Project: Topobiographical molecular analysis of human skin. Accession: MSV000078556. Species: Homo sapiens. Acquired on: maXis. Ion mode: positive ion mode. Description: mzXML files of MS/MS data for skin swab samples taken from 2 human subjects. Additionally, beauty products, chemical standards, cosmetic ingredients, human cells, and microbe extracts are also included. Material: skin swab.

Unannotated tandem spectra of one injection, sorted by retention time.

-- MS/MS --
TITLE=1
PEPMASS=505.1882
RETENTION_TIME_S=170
Mass,I(rel)
181.0497,100
209.1541,44
283.1512,43
210.1530,42
337.1052,42
272.1149,29
330.1329,29
317.1499,28
320.1026,28
105.0711,27
138.0954,27
141.0667,27
209.1089,27
226.9574,27
276.0251,27
308.0318,27
131.0477,26
207.0240,26
246.1706,26
107.0428,25
126.9672,25
302.0558,25

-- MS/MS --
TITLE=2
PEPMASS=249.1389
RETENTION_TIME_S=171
Mass,I(rel)
189.0946,100
233.0776,78
128.0632,74
187.0762,74
231.1014,74
204.0764,68
115.0579,54
116.0593,53
129.0699,52
233.1191,49
144.0549,48
159.0787,47
105.0339,45
117.0667,44
247.0951,41
174.0679,37
205.0840,36
150.0415,32
171.0770,32
91.0579,31
155.0604,31
199.0748,31

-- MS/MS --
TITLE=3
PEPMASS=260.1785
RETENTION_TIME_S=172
Mass,I(rel)
172.0600,100
245.1375,77
183.1028,59
188.0546,55
207.1320,53
160.0609,49
225.1430,45
199.1294,44
113.0596,43
227.1289,40
119.0336,36
106.0414,31
186.0721,30
97.0989,29
130.8497,28
145.0450,27
219.0366,27
144.1106,26
159.0984,26
190.0650,26
225.0207,26
184.1366,24

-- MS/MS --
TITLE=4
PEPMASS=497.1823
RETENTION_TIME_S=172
Mass,I(rel)
181.0497,100
343.1029,26
199.0598,17
153.0544,16
325.0910,15
182.0510,14
140.0465,7
171.0623,5
167.0699,5
123.0434,4
337.1074,4
165.0528,4
326.0976,4
345.1100,3
155.0636,3
347.1193,3
344.0995,3
125.0587,3
267.1587,3
145.0466,3
297.1468,3
97.0630,2

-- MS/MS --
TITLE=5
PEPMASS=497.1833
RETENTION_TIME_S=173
Mass,I(rel)
337.1034,100
181.0489,57
343.0993,40
185.1109,27
297.1462,23
298.1504,23
344.0950,23
338.1100,22
267.1526,21
325.0887,15
271.0937,15
211.0772,15
337.1414,15
199.0607,14
495.1877,14
162.0019,12
224.0763,12
182.0544,12
279.1366,11
339.1562,11
380.6593,11
414.1793,11

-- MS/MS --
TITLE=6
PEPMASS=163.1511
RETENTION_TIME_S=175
Mass,I(rel)
107.0694,100
105.0335,45
101.0951,31
108.0746,10
89.0593,8
102.0946,7
128.0636,6
145.0147,5
115.0746,5
119.0539,4
125.0034,4
132.0487,4
103.1015,4
113.9640,4
142.1195,4
161.0139,4
106.0341,4
90.0589,4
95.0876,4
103.0503,4
143.1120,3
154.0719,3

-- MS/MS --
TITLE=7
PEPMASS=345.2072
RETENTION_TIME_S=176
Mass,I(rel)
185.1146,100
137.0596,12
163.0746,11
133.0652,5
186.1175,5
182.1062,4
181.0477,4
105.0327,4
122.0363,3
164.0780,3
138.0628,3
327.1593,2
145.0657,2
295.1314,1
296.1363,1
191.0331,1
189.0941,1
103.0535,1
157.0600,1

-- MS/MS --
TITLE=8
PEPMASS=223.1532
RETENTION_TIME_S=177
Mass,I(rel)
214.1223,100
163.1312,54
219.0924,29
113.0252,28
208.1411,23
215.1317,23
160.0773,22
183.1558,22
107.0696,22
187.1026,20
109.0599,19
120.0802,19
142.0626,19
131.0385,18
178.0579,18
201.0573,18
167.0177,17
188.0775,17
189.1006,17
123.0814,16
137.0949,16
151.0709,16

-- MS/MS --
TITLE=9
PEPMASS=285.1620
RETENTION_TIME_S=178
Mass,I(rel)
261.0956,100
201.0771,94
205.1196,94
247.0813,89
267.2025,89
121.1041,81
163.0766,81
191.0783,78
108.0924,75
167.0639,72
182.0811,72
198.0494,72
197.0797,69
214.0816,67
133.0994,64
137.0947,64
160.0793,64
192.1453,64
215.0851,64
240.0227,64
149.1332,61
196.1123,61

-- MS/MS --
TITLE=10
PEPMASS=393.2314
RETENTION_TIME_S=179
Mass,I(rel)
136.0446,100
264.1343,97
164.1064,76
245.1536,74
347.1701,74
176.0816,71
292.1010,71
304.1151,71
153.0493,68
169.1157,68
185.1191,68
217.0459,68
225.0683,68
251.1354,68
325.1125,68
353.0367,68
357.1052,68
103.0551,65
277.0995,65
199.0803,62
246.1258,62
105.0323,59

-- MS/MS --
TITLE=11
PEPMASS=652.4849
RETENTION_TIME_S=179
Mass,I(rel)
337.1037,100
338.1078,23
309.1717,13
167.0690,7
384.7234,5
484.1045,5
452.9386,5
260.0574,4
148.0849,4
177.1148,4
398.1402,4
492.5444,4
95.0487,4
426.1192,4
468.1188,4
253.1085,4
283.1557,4
347.1256,4
351.1713,4
394.9175,4
433.1353,4
496.2844,4

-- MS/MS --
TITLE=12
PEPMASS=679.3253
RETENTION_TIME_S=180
Mass,I(rel)
365.1349,100
337.1038,70
366.1382,56
600.1967,15
338.1056,14
601.1965,12
381.1856,11
565.1866,11
600.7147,10
357.0264,9
293.9218,8
152.0426,8
510.1611,8
191.0787,8
258.0511,8
328.0948,8
145.0689,7
468.2910,7
640.7433,7
147.0826,7
525.3276,7
634.1346,7

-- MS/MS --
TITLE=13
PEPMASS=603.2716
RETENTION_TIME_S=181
Mass,I(rel)
600.6970,100
600.2016,75
519.6655,51
167.0683,46
293.0729,40
601.2017,40
247.0908,39
291.1171,39
265.1077,37
441.1513,34
197.0796,33
520.1680,33
267.1125,32
205.0848,31
337.1030,31
265.1448,30
475.1443,30
402.1579,26
310.0870,25
444.1051,25
497.6588,25
173.1288,25

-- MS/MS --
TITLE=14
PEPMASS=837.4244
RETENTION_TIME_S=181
Mass,I(rel)
265.1055,100
401.1583,65
330.1071,42
205.0848,41
235.0966,31
190.0628,30
167.0697,27
402.1613,22
266.1103,21
217.0856,19
173.0590,18
383.1472,16
369.1340,12
315.0858,11
371.1376,10
331.1152,9
417.1464,9
344.1200,9
129.0705,9
223.0967,8
316.0918,8
161.0594,8

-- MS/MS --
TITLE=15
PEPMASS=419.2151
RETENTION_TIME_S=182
Mass,I(rel)
205.0854,100
235.0950,55
217.0841,53
265.1064,39
330.1086,27
331.1126,27
173.0581,26
206.0874,21
115.0545,20
167.0704,20
145.0636,20
190.0622,18
117.0706,18
351.1246,17
155.0614,17
384.1493,16
128.0598,16
247.0930,16
315.0883,16
383.1497,16
401.1697,15
343.1169,15

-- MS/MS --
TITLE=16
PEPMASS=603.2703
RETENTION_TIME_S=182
Mass,I(rel)
415.1634,100
227.0576,39
245.0699,34
263.0791,31
416.1659,22
209.0478,21
210.0553,8
246.0727,7
433.1747,7
264.0808,6
417.1740,6
171.0314,6
337.1050,6
228.0617,5
365.1346,5
191.0398,4
315.0889,4
183.0267,4
265.1080,4
265.1337,4
418.1538,3
414.4623,3

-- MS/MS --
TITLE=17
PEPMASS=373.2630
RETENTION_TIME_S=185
Mass,I(rel)
211.1690,100
193.1584,38
175.1494,24
135.1158,23
212.1724,23
109.1008,18
137.0968,11
194.1617,10
107.0844,9
213.1818,8
119.0830,8
145.0462,7
149.0592,7
322.1833,6
123.0789,6
193.1334,6
221.0827,6
209.1530,6
221.1395,5
274.0960,5
139.0784,5
205.9897,5

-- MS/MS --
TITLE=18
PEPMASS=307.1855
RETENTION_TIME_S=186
Mass,I(rel)
305.1393,100
185.0415,66
199.0860,61
151.0758,59
222.0837,59
265.1189,52
107.0478,50
141.0502,50
247.0850,50
250.0466,50
105.0303,48
127.0389,48
129.0682,48
97.0989,45
107.0860,45
219.0895,45
265.0088,45
91.0541,43
153.1281,43
221.1188,43
249.1075,43
270.1669,43

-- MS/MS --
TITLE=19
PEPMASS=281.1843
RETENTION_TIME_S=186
Mass,I(rel)
107.0487,100
147.0787,46
133.0646,45
173.0955,29
268.0948,29
187.1096,27
121.0635,24
188.1098,24
165.0902,16
105.0697,14
119.0844,13
265.1378,13
279.1609,13
161.0955,12
194.0518,12
164.0377,11
259.7177,11
267.0744,10
204.0567,10
241.0803,9
241.1080,9
254.1217,9

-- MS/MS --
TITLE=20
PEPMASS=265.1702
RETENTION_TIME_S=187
Mass,I(rel)
209.1184,100
263.1208,82
229.1428,73
107.0456,67
173.0571,62
249.1468,59
167.1050,53
172.0421,50
109.1014,42
183.0966,42
209.0714,42
125.0611,41
159.0799,41
246.1510,41
97.0616,38
221.2459,38
121.1042,36
185.0468,36
187.0726,36
187.1112,36
115.0533,35
130.0821,35

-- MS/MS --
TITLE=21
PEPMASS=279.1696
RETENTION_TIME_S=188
Mass,I(rel)
261.1287,100
237.0901,76
211.0750,75
189.0702,48
223.0739,43
212.0815,38
262.1289,36
199.0734,36
220.0820,34
191.0858,33
181.0603,32
238.0941,32
165.0691,31
218.0710,28
178.0806,24
202.0781,24
251.1052,24
176.0591,24
225.0890,24
250.0960,24
215.0875,23
231.0829,23

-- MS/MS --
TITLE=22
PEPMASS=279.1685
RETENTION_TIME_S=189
Mass,I(rel)
237.0894,100
261.1237,98
211.0756,48
191.0821,46
219.0761,42
166.0744,32
183.0751,28
223.0768,25
190.0786,24
225.0907,23
231.0815,23
145.9923,23
230.0680,22
277.1184,22
221.0597,21
141.0714,20
197.0632,20
206.0724,20
246.1010,20
257.1002,20
261.1616,20
277.2009,20

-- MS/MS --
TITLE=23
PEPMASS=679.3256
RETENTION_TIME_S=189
Mass,I(rel)
365.1350,100
337.1034,71
366.1378,26
338.1042,15
181.0470,12
365.1878,10
339.1064,8
367.1421,7
438.2627,7
282.1496,6
412.1504,6
151.0807,5
300.0652,5
331.1233,5
338.2047,5
592.1931,5
244.0964,5
508.1540,5
135.0817,5
195.1168,5
351.1640,5
353.1040,5

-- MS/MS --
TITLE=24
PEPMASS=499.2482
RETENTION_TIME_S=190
Mass,I(rel)
337.1026,100
496.1856,35
415.1439,16
107.0473,16
289.0745,13
497.2815,12
415.6570,11
415.6936,11
199.0466,10
262.1199,10
283.1423,10
211.0973,9
157.0948,9
315.2265,9
456.1049,9
496.6872,9
147.0078,9
291.1164,9
293.0498,9
309.1388,9
370.1773,9
226.0626,8

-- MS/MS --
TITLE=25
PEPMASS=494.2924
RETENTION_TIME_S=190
Mass,I(rel)
107.0483,100
315.1581,88
297.1458,79
133.0645,39
298.1518,22
313.0909,21
316.1637,20
149.0585,19
165.0884,17
151.0370,17
105.0692,13
177.0909,13
98.9768,10
247.0640,10
279.1375,10
297.1847,10
191.1063,10
232.0868,9
338.1023,9
193.0726,8
472.5773,8
144.1412,7

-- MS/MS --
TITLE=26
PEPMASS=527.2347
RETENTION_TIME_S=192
Mass,I(rel)
181.0496,100
185.0807,22
343.1029,19
153.0541,16
199.0597,14
182.0522,14
325.0914,9
154.0604,9
125.0603,7
140.0459,4
183.0551,3
344.1073,3
155.0681,3
365.1371,3
110.0351,3
139.0374,2
171.0628,2
275.0904,2
138.0305,2
108.0214,2
170.0553,2
186.0834,2

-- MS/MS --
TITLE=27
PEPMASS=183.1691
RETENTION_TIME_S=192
Mass,I(rel)
156.1370,100
181.0514,53
157.1391,20
153.0514,19
125.0595,16
141.9560,11
108.0717,8
154.0768,8
128.0786,7
165.0885,7
95.0100,7
105.0731,7
165.1345,7
119.0845,6
163.1096,6
114.9723,6
131.9482,6
140.0508,6
101.0587,6
123.9675,6
125.0923,6
170.0556,6

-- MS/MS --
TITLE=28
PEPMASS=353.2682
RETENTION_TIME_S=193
Mass,I(rel)
351.1782,100
351.2109,87
119.0519,29
172.1421,29
171.1048,28
258.1214,28
193.1224,27
267.1363,27
295.0581,27
107.0449,24
325.1163,24
141.0927,23
153.0891,23
223.1338,23
241.1544,23
275.0877,23
293.1691,23
301.1856,23
330.0425,23
161.0694,22
223.0714,22
131.0818,20

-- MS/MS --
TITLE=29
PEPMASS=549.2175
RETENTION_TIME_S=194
Mass,I(rel)
337.1037,100
338.1071,38
233.0792,18
459.1333,5
339.1140,5
385.1292,4
365.1366,4
366.1451,4
337.1907,4
273.0634,4
341.2082,4
149.0567,4
181.0465,4
229.0829,4
322.3010,4
334.1984,4
336.1056,4
187.0835,3
259.0517,3
296.0698,3
160.9912,3
235.0830,3

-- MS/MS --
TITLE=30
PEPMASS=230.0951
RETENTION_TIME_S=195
Mass,I(rel)
149.0592,100
211.0954,58
105.0334,26
212.0985,12
150.0635,9
179.0005,5
106.0352,4
197.0118,4
209.0728,4
228.1691,4
107.0449,3
161.0189,3
217.9256,3
135.0124,3
213.0615,3
215.0229,3
219.0600,3
185.1388,3
201.0917,3
100.9308,3
99.0481,3
213.1097,3

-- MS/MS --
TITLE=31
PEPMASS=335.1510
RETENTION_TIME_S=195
Mass,I(rel)
230.0700,100
149.0588,51
298.1500,42
150.0622,39
333.1653,38
151.0660,37
299.1546,31
133.0650,25
152.1039,25
185.1091,25
168.0444,25
223.1081,25
283.1558,25
146.0380,24
177.0856,24
285.1029,24
310.0834,24
316.1309,24
333.2105,24
123.0813,23
171.1411,23
181.0497,23

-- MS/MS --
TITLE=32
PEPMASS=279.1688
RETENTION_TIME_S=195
Mass,I(rel)
225.0910,100
211.0754,84
237.0906,59
123.0409,33
267.0875,31
199.0744,28
131.0490,22
261.1861,19
223.0769,18
251.1078,18
238.0964,16
261.1269,16
128.0620,15
226.0945,14
132.0556,14
133.0628,14
197.0565,14
212.0769,13
157.0988,12
189.0685,12
213.0943,12
258.0836,12

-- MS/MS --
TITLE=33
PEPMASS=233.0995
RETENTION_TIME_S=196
Mass,I(rel)
105.0324,100
231.0643,79
218.1282,74
190.0842,71
203.0866,71
209.0658,71
97.0342,68
231.1066,68
137.0902,66
178.9993,66
171.1151,63
231.1792,63
177.0512,61
106.0475,58
198.8953,58
115.0789,55
213.1040,55
151.0465,53
159.0296,53
215.0209,53
217.1076,53
223.0714,53

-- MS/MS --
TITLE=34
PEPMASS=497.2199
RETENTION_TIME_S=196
Mass,I(rel)
151.0390,100
185.0794,31
313.0906,25
169.0480,23
295.0802,12
337.0999,12
154.0615,11
153.0535,9
152.0426,8
125.0602,7
275.0917,7
297.1470,6
314.0991,6
110.0362,6
253.0729,6
227.0899,6
296.0854,5
298.1506,4
279.1383,4
299.1576,4
108.0210,4
211.0623,4

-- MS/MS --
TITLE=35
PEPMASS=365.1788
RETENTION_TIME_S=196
Mass,I(rel)
363.1744,100
291.1607,65
147.1212,52
287.1712,52
149.0543,50
183.0966,50
310.1710,50
344.1447,48
135.0447,46
163.1020,44
216.1068,44
241.1359,44
281.0787,44
287.0985,44
307.1949,44
105.0320,43
105.0711,43
160.0969,43
196.1012,43
208.0838,43
278.1166,43
299.0708,43

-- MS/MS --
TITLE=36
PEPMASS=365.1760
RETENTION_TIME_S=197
Mass,I(rel)
195.0970,100
363.1741,80
363.2021,41
219.1131,36
253.1245,35
272.1149,35
291.1878,35
185.0631,32
196.1012,32
247.1251,31
304.0355,31
324.1097,31
149.0641,30
181.0899,30
97.0636,28
129.0637,28
244.1052,28
163.0765,27
209.1147,27
229.0740,27
249.0950,27
267.1059,27

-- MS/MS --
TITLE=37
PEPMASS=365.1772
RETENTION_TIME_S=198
Mass,I(rel)
309.1671,100
251.1227,95
252.1331,47
201.1008,34
291.1573,34
119.0824,30
233.1180,27
317.6600,26
179.0596,23
156.8981,23
155.1077,22
269.1223,22
277.1030,22
247.0830,21
253.0897,21
307.1427,21
185.1167,20
279.1521,20
343.1664,20
143.1144,19
163.0741,19
190.1692,19

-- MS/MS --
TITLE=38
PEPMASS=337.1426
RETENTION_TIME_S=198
Mass,I(rel)
335.1821,100
223.8234,27
231.1188,27
257.0940,25
195.0836,23
249.1107,23
130.0663,23
120.0825,21
181.0792,21
216.0777,20
283.1392,20
335.0714,20
242.1373,19
326.0958,19
141.0550,18
190.0294,18
234.1147,18
262.0654,18
263.0898,18
317.0862,18
123.0417,17
136.0494,17

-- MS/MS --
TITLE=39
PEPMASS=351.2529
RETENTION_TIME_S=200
Mass,I(rel)
349.1964,100
247.0892,37
178.0846,30
235.0913,28
349.1599,28
203.1377,26
99.0462,25
233.1241,24
155.0656,23
218.0961,23
258.1056,23
295.1434,23
209.0803,21
241.0898,21
294.1416,21
315.1280,21
335.1588,21
169.0926,20
230.0350,20
255.0578,20
293.1345,20
311.0226,20

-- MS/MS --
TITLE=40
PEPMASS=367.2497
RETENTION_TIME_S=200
Mass,I(rel)
365.1359,100
251.1246,16
365.1935,7
309.1671,6
252.1286,5
243.0944,5
291.1534,4
323.1067,3
293.1374,2
310.1697,2
313.1511,2
200.9983,2
223.0745,2
235.1300,2
233.1089,2
237.0780,2
341.1347,2
265.1773,2
272.1248,2
345.2321,2
349.1948,2
140.1191,2

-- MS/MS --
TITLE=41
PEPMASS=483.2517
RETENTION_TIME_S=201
Mass,I(rel)
481.2675,100
139.0737,92
125.0945,87
481.1897,84
385.1369,81
399.1639,81
427.1049,81
199.0803,70
95.0488,68
155.0977,68
176.1080,68
149.0955,65
366.1983,65
379.1576,65
185.0830,62
267.1719,62
277.1429,62
301.1250,62
309.1108,62
321.1669,62
341.0553,62
399.6651,62

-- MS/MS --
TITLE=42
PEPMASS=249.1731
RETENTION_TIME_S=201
Mass,I(rel)
160.0516,100
145.0617,95
128.0627,70
190.0923,67
156.9752,65
226.1523,65
188.0910,62
241.0926,62
111.0433,60
177.0697,60
209.1031,60
217.0518,60
247.1337,60
161.0265,55
132.0509,52
148.1188,52
199.0747,52
103.0530,50
226.1284,50
233.1907,50
107.0037,47
127.0366,47

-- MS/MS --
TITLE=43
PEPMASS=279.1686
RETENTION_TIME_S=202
Mass,I(rel)
211.0746,100
225.0891,54
237.0901,49
199.0741,20
232.1683,18
115.0538,16
226.0935,15
165.0665,13
261.1279,12
212.0761,11
238.0933,10
131.0480,10
133.0650,9
191.0836,9
213.0912,9
129.0704,8
143.0471,8
141.0695,7
107.0526,7
152.0609,7
277.1366,6
153.0706,6

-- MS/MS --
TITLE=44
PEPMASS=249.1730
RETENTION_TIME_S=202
Mass,I(rel)
105.0323,100
232.1020,53
137.0576,44
182.0757,41
231.0945,41
91.0522,39
155.0606,39
187.0699,39
205.0662,36
115.0533,35
151.9085,35
188.0393,35
195.0446,35
209.0614,35
217.1104,35
97.0244,33
109.0682,33
175.1095,33
213.1243,33
219.0924,33
247.1044,33
118.9717,32

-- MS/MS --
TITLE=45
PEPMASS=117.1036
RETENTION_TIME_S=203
Mass,I(rel)
89.0604,100
90.0646,79
115.0768,52

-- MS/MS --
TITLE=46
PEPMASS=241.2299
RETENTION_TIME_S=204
Mass,I(rel)
163.0738,100
121.0277,58
105.0319,57
109.0994,47
106.0373,43
237.0676,41
115.0768,38
201.0893,38
143.1096,37
143.0526,36
124.9856,33
142.0579,33
191.0583,32
205.0822,32
130.1253,30
135.0748,30
137.0608,30
139.8697,30
140.1426,30
167.1051,30
221.1130,30
239.1202,30

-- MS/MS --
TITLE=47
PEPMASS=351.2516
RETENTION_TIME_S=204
Mass,I(rel)
235.0916,100
105.0304,91
307.1470,91
334.2494,85
127.0748,81
191.0579,81
209.0658,79
349.1983,77
349.1588,72
165.0809,62
227.1312,62
314.2039,62
263.0737,60
311.0962,57
287.0649,55
259.1126,53
263.1253,53
127.0255,51
155.0384,51
197.0155,51
243.1253,51
246.1635,51

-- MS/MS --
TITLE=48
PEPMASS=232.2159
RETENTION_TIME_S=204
Mass,I(rel)
171.1381,100
106.0866,28
215.0690,21
172.1386,19
191.0620,14
109.0993,12
215.1454,12
190.1363,10
201.0997,9
100.0459,9
119.0802,9
102.0504,8
174.0509,8
187.0782,8
200.0269,8
117.0897,8
160.9887,8
220.0293,8
145.0307,7
155.0398,7
156.0302,7
157.0650,7

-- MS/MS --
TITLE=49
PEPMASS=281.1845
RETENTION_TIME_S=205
Mass,I(rel)
107.0482,100
147.0799,56
187.1111,55
262.1394,42
133.0650,38
121.0609,25
263.1406,19
161.0958,17
211.0714,14
132.0579,13
134.0669,13
191.0572,12
163.1084,12
177.0873,12
176.0841,12
279.1589,11
149.0228,11
279.1355,11
173.0958,11
245.1505,11
225.0923,9
96.0594,9

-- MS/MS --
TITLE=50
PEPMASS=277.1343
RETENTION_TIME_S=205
Mass,I(rel)
262.1385,100
229.0680,71
275.0812,71
275.1269,69
213.1272,59
128.1213,57
231.0251,57
201.1025,55
265.1189,53
191.0530,51
196.0775,51
178.0659,49
227.0863,49
233.0815,49
115.0512,47
137.0926,47
195.1391,47
224.1626,47
94.0763,45
155.1052,45
156.0923,45
205.0577,45

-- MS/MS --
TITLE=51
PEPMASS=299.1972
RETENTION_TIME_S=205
Mass,I(rel)
107.0486,100
283.1517,43
133.0637,27
227.1267,25
108.0537,20
278.1200,18
137.0949,15
258.1949,15
187.1096,11
163.1072,11
121.0702,10
257.2508,10
123.0819,10
262.1490,10
193.1556,9
274.0435,9
165.0758,9
188.1130,9
205.1289,9
233.0937,9
281.1521,9
284.0901,9

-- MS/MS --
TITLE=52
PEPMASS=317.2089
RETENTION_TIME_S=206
Mass,I(rel)
149.0585,100
105.0334,52
229.0903,35
201.1136,20
150.0623,12
133.0633,11
285.2138,10
107.0496,9
183.1021,9
147.0773,8
123.0902,8
281.1602,8
220.0824,7
101.0620,7
106.0358,7
145.1049,7
117.0022,6
187.1139,6
220.1857,6
91.0561,6
97.0108,6
105.0732,6

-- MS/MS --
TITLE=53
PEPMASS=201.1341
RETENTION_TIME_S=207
Mass,I(rel)
129.0541,100
111.0437,80
101.0595,39
137.0981,8
183.1007,8
130.0572,7
112.0486,7
156.1012,6
121.0990,6
157.1024,6
119.0867,5
139.1119,5
147.0631,4
185.1126,4
118.0475,4
124.0870,3
127.0120,3
155.1066,3
163.1477,3
122.0952,3
168.0522,3
140.0838,3

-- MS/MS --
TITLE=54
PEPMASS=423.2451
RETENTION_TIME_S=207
Mass,I(rel)
223.0924,100
225.1071,29
224.0966,15
421.2225,10
249.1465,8
142.0792,8
301.0994,8
239.0596,7
305.1494,7
167.1077,7
107.0552,7
141.1093,7
149.0204,7
155.0383,7
165.0809,7
225.1490,7
241.1006,7
339.1049,7
421.1394,7
183.0779,6
257.1354,6
262.1877,6

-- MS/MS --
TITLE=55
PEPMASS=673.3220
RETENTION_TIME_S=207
Mass,I(rel)
151.0385,100
313.0904,69
181.0507,25
327.1614,19
469.1035,18
137.0593,17
225.1057,16
169.0518,11
152.0367,10
199.0579,10
105.0677,9
149.0613,9
295.1315,9
189.0877,9
277.0653,9
335.1801,8
287.0770,8
159.0838,7
331.1528,7
346.9666,7
357.1243,7
103.0592,7

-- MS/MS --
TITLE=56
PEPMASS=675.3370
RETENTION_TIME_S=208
Mass,I(rel)
365.1349,100
151.0385,64
313.0909,44
337.1041,31
137.0596,20
181.0481,15
327.1642,14
169.0542,13
314.0963,12
133.0673,11
141.0526,11
366.1374,10
225.1071,10
228.1541,9
233.0809,9
337.1918,9
152.0408,8
328.1633,8
335.1850,8
433.1706,8
351.1628,8
500.1677,8

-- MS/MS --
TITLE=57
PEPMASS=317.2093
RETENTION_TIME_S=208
Mass,I(rel)
149.0585,100
105.0332,58
107.0489,54
187.1105,24
279.1364,22
150.0650,17
147.0790,16
133.0630,16
106.0363,15
297.1497,14
283.1849,13
137.0576,12
123.0813,11
133.0994,11
298.1397,10
151.0709,10
95.0507,9
176.0526,9
238.1658,9
108.0490,8
261.0685,8
143.1048,8

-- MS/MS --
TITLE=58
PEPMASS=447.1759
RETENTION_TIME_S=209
Mass,I(rel)
249.0752,100
217.0481,89
331.1147,55
293.0642,30
190.0590,23
117.0704,22
383.1028,19
205.0826,17
334.1257,17
332.1212,16
218.0518,14
294.0745,14
159.0400,13
189.0540,13
271.0965,13
357.1317,13
299.0880,13
155.0628,12
265.0412,11
155.1052,11
250.1423,11
206.0796,10

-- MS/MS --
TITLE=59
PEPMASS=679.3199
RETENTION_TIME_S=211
Mass,I(rel)
365.1358,100
337.1050,54
366.1385,29
335.1867,14
338.1090,13
367.1445,7
365.1926,6
677.3518,5
271.0894,5
339.1068,5
616.3556,5
291.1555,5
337.2003,5
235.1106,5
266.1560,5
135.0448,4
91.0542,4
168.0781,4
189.0878,4
263.1738,4
339.1761,4
415.1431,4

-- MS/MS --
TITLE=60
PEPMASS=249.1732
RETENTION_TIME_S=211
Mass,I(rel)
137.1006,100
105.0671,87
129.0344,84
153.0913,84
247.1315,84
228.1272,81
128.0606,77
133.1064,77
219.1132,77
246.0606,77
221.1604,74
108.9935,71
194.1019,71
181.0579,68
218.0491,68
104.9978,65
166.0915,65
231.0584,65
115.0726,61
191.1026,61
208.0753,61
232.1356,61
